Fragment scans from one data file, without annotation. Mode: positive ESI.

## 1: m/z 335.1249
95.085 23
161.134 21
189.124 19
228.789 18
228.868 37
243.856 40
261.866 44
277.138 30
317.192 16
335.126 100

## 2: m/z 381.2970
64.978 25
90.977 100
97.103 23
111.114 20
128.104 34
155.143 25
177.126 50
254.976 27
349.079 21
381.294 79

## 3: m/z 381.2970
125.095 8
146.910 25
176.920 22
195.091 14
245.090 10
312.858 9
325.320 19
335.286 9
337.133 22
381.296 100

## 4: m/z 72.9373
41.039 13
42.034 17
42.999 12
43.018 14
44.050 80
45.034 100
55.935 93
57.058 14
70.065 8
72.936 81

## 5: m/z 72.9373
41.038 11
42.034 19
44.050 38
45.015 10
45.034 52
55.054 4
55.935 90
55.963 3
72.937 100

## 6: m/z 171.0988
53.947 19
64.975 100
88.976 53
93.968 58
94.963 5
96.921 90
97.100 21
98.938 14
124.894 20
140.915 12

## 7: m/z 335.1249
43.026 20
64.976 72
83.084 45
90.973 28
165.095 12
219.174 8
275.176 36
277.070 29
303.135 59
317.170 100

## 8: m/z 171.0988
43.054 36
49.945 26
52.949 36
53.944 16
57.931 11
69.071 77
94.964 31
94.976 22
97.939 100
140.897 40

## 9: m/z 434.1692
74.096 4
96.921 3
163.058 14
207.068 4
219.884 3
237.079 100
238.082 10
297.077 4
329.209 3
385.111 6

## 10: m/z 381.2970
57.070 4
139.038 13
171.060 18
191.177 9
237.093 3
248.863 3
325.139 8
338.244 4
349.147 5
381.296 100

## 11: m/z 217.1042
55.934 10
67.934 9
80.945 11
111.890 38
140.872 29
142.908 27
156.868 50
167.856 9
184.859 23
217.104 100

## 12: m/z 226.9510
90.977 100
125.094 15
134.991 7
137.008 8
140.104 6
151.007 4
167.017 20
168.867 5
170.870 7
196.006 5

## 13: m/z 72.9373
41.039 8
42.999 7
43.018 22
43.055 10
44.013 11
44.050 35
45.034 32
45.046 9
55.934 61
72.937 100

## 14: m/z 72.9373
41.038 15
42.035 24
44.012 17
45.015 8
45.034 34
46.064 6
55.934 55
56.966 8
58.052 6
72.937 100

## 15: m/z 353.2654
62.982 13
73.085 27
90.977 29
112.999 9
158.102 20
196.046 9
217.121 18
265.129 6
271.087 5
353.264 100

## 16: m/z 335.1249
90.975 56
119.086 21
166.870 26
212.884 16
229.804 25
274.885 6
277.135 12
289.001 5
303.228 27
335.127 100

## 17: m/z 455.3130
64.977 6
65.020 4
101.113 7
129.051 4
171.000 4
215.909 5
245.898 3
363.815 3
387.187 6
455.312 100

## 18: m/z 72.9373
41.038 6
42.035 10
43.018 28
43.029 7
44.050 100
45.034 48
55.935 53
56.050 13
58.053 16
72.937 51

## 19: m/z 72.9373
43.018 33
43.055 24
43.255 4
44.050 41
45.034 78
45.057 19
55.935 100
56.050 28
58.061 5
72.937 89

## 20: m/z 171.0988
46.066 31
57.070 55
61.039 34
77.036 8
80.051 5
92.967 19
94.979 43
97.936 100
128.056 11
129.067 45

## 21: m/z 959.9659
226.949 82
362.922 31
474.907 21
619.834 17
620.855 25
625.674 24
706.885 59
821.240 67
874.963 58
959.970 100

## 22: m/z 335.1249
217.121 13
253.062 18
257.997 13
258.993 9
275.197 5
276.109 2
335.126 100

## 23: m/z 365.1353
69.069 18
88.976 17
90.975 13
123.038 9
126.052 36
221.116 20
243.095 17
307.091 7
333.241 13
365.135 100

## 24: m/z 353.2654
63.025 33
73.038 37
80.949 72
82.065 50
139.014 100
241.101 55
279.797 26
307.155 26
336.325 25
353.260 38

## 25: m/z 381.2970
90.974 17
101.058 9
142.932 7
149.132 6
186.896 16
233.149 7
235.903 10
291.811 6
349.264 4
381.297 100

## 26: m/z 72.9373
41.038 15
42.033 8
43.001 10
43.036 9
44.050 40
44.998 7
45.034 47
55.934 65
57.056 6
72.937 100

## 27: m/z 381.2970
64.978 52
81.068 55
111.080 36
176.198 11
209.111 21
234.155 32
261.930 16
277.101 23
349.234 17
381.297 100

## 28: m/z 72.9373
41.039 17
42.033 20
43.017 19
43.039 8
44.050 100
45.034 71
55.935 86
58.041 22
70.065 12
72.937 83

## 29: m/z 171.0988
53.948 100
57.937 39
80.943 15
81.952 68
93.973 29
137.965 23
143.062 50

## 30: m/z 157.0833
46.029 15
52.948 100
55.052 14
56.941 20
66.938 16
73.040 50
83.009 17
83.928 31
87.022 18
96.938 45

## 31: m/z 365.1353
73.037 8
127.111 9
240.229 10
243.095 12
267.311 8
278.924 8
307.263 7
320.921 9
333.166 8
365.135 100

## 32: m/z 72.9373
41.038 4
44.013 5
44.049 14
44.997 5
45.014 6
45.034 18
46.065 12
55.935 100
58.061 16
72.937 74

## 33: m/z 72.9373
42.034 5
44.049 10
44.997 10
45.015 15
45.034 50
45.054 17
45.083 5
55.935 50
56.963 10
72.938 100

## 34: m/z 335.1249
51.939 11
83.082 21
88.976 7
109.100 35
228.976 6
267.261 15
272.924 22
275.161 13
277.135 20
335.126 100

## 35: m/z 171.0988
43.054 39
55.935 66
87.063 29
93.967 29
94.973 100
96.971 84
97.934 43
120.936 70
128.984 60
144.078 27

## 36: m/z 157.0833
50.953 8
52.948 100
53.947 20
55.054 54
65.943 27
73.038 48
83.929 58
94.944 18
96.937 54
125.072 35

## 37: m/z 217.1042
55.934 100
72.937 14
80.948 11
113.974 28
141.869 33
156.865 66
167.860 31
172.111 18
184.861 9
217.104 100

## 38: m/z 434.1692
45.034 5
46.065 3
57.071 3
72.087 5
163.059 17
220.926 3
237.078 100
238.079 14
281.048 6
288.921 4

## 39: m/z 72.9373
42.034 38
43.952 10
44.050 100
45.034 47
55.934 62
56.052 8
56.161 5
57.032 6
57.056 25
72.936 77

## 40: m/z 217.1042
55.934 25
72.938 14
80.948 77
90.978 16
154.873 9
156.866 58
167.858 18
184.858 21
184.953 18
217.104 100

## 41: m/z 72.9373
42.034 13
42.999 3
44.049 18
45.016 26
45.034 54
45.052 15
46.065 10
55.935 100
72.937 96

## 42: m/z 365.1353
58.074 22
80.946 13
177.918 17
223.105 9
243.100 12
262.207 17
277.144 10
298.003 18
307.272 9
365.134 100

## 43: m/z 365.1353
90.974 5
99.986 3
126.053 9
185.038 4
203.051 7
262.991 11
291.234 6
307.145 5
333.240 9
365.135 100

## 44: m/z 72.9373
41.040 12
42.033 6
43.018 29
44.050 100
45.034 45
46.065 5
55.934 44
57.054 24
70.061 4
72.937 98

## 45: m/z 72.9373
41.038 9
43.019 9
44.013 30
44.051 20
45.033 41
55.934 46
56.043 2
72.937 100

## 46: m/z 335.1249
64.976 9
83.083 7
196.168 7
214.910 23
246.060 6
257.993 5
258.984 6
259.990 7
289.809 7
335.124 100

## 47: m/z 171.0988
56.965 47
56.987 4
73.041 100
73.071 3
92.964 44
94.130 6
97.935 63
99.090 3

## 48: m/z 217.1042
62.979 26
64.977 12
72.936 20
84.959 15
101.060 15
156.866 57
171.985 16
172.042 12
184.858 33
217.105 100

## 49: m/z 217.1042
45.034 48
98.924 15
130.073 19
142.907 23
156.866 100
184.859 27
184.949 11
203.060 8
214.935 27
217.106 82

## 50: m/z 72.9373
41.038 6
41.956 6
43.018 38
44.050 87
45.034 72
45.054 30
55.935 87
72.937 100

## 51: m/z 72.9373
41.039 30
42.033 4
43.018 21
43.054 8
44.013 7
44.050 100
44.074 3
45.034 28
55.935 30
72.937 53

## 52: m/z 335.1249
45.034 13
55.055 23
64.976 24
90.977 41
119.078 16
188.064 16
221.078 7
247.168 11
275.174 9
335.124 100

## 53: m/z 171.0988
83.084 12
93.036 100
96.939 25
142.080 34
169.076 35

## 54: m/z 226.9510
45.048 4
73.040 7
76.987 9
90.977 100
125.093 7
126.089 10
137.009 8
167.020 19
194.996 5
197.030 10

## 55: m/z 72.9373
42.033 8
43.053 9
44.013 11
44.050 100
44.074 4
44.461 3
45.034 82
46.065 13
55.934 31
72.937 58

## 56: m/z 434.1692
85.101 4
163.060 18
237.078 100
238.077 13
296.161 3
325.797 3
385.113 7
403.136 4

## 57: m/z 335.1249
64.978 4
88.976 13
95.085 14
135.118 3
193.080 3
221.839 18
275.190 1
303.145 15
303.234 34
335.123 100

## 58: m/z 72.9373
41.038 6
42.034 14
43.017 12
44.050 40
45.034 19
45.053 12
55.934 100
56.165 7
67.380 4
72.937 57

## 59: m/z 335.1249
69.069 33
76.997 46
90.974 13
153.125 34
258.991 40
288.999 20
290.870 32
293.945 31
303.226 31
335.123 100

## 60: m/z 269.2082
61.039 12
69.066 7
73.029 21
85.097 10
151.113 16
162.872 44
226.255 21
269.207 100

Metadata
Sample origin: Homo sapiens
Mass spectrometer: 6545 Q-TOF LC/MS
Title: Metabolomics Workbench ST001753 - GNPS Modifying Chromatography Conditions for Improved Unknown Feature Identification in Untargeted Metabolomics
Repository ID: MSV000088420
